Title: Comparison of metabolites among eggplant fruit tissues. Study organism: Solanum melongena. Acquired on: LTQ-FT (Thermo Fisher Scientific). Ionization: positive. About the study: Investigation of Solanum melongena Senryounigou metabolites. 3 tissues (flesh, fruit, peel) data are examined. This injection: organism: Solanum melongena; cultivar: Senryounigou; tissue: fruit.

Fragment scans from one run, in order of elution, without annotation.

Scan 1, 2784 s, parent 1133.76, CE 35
Product m/z | 1043.51 | 1101.49 | 1102.54
Int. | 32 | 1000 | 441

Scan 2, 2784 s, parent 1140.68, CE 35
Product m/z | 1010.62 | 1011.64 | 1054.19 | 1054.89 | 1081.60 | 1082.64 | 1083.64 | 1084.76 | 1111.70 | 1121.71 | 1122.76 | 1123.68 | 1124.68
Int. | 30 | 22 | 26 | 20 | 1000 | 584 | 259 | 47 | 31 | 417 | 246 | 65 | 21

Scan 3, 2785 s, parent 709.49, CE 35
Product m/z | 317.21 | 577.55 | 579.51 | 595.48 | 596.52 | 597.53 | 598.59
Int. | 27 | 20 | 33 | 580 | 420 | 1000 | 197

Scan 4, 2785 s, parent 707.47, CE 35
Product m/z | 315.34 | 317.31 | 559.50 | 595.53 | 596.64
Int. | 22 | 45 | 29 | 1000 | 239

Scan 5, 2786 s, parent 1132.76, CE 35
Product m/z | 665.40 | 892.45 | 1043.47 | 1101.40 | 1102.57
Int. | 33 | 27 | 50 | 1000 | 47

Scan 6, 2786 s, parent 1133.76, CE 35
Product m/z | 665.37 | 892.33 | 1043.40 | 1101.46 | 1102.47
Int. | 21 | 27 | 31 | 1000 | 484

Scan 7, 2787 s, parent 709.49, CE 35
Product m/z | 317.38 | 318.34 | 595.51 | 596.51 | 597.54 | 598.64
Int. | 49 | 21 | 515 | 474 | 1000 | 256

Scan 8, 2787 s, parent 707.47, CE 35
Product m/z | 317.42 | 577.46 | 595.45 | 596.61 | 689.40
Int. | 44 | 25 | 1000 | 210 | 24

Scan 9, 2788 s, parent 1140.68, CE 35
Product m/z | 1010.55 | 1011.61 | 1012.49 | 1053.46 | 1054.54 | 1055.55 | 1081.68 | 1082.69 | 1083.64 | 1084.66 | 1111.67 | 1112.59 | 1121.68 | 1122.66 | 1123.64 | 1124.66
Int. | 25 | 36 | 24 | 26 | 35 | 20 | 1000 | 651 | 216 | 49 | 29 | 26 | 479 | 243 | 86 | 25

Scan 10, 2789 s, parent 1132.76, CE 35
Product m/z | 665.30 | 1043.53 | 1101.40 | 1102.46
Int. | 23 | 32 | 1000 | 41

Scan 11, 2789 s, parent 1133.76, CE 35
Product m/z | 665.35 | 1043.37 | 1044.56 | 1101.47 | 1102.45
Int. | 23 | 41 | 21 | 1000 | 501

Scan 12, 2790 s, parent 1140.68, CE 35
Product m/z | 1010.47 | 1053.67 | 1054.71 | 1081.59 | 1082.67 | 1083.69 | 1084.71 | 1112.80 | 1121.69 | 1122.70 | 1123.70 | 1124.81
Int. | 46 | 40 | 21 | 1000 | 562 | 245 | 53 | 22 | 369 | 194 | 98 | 26
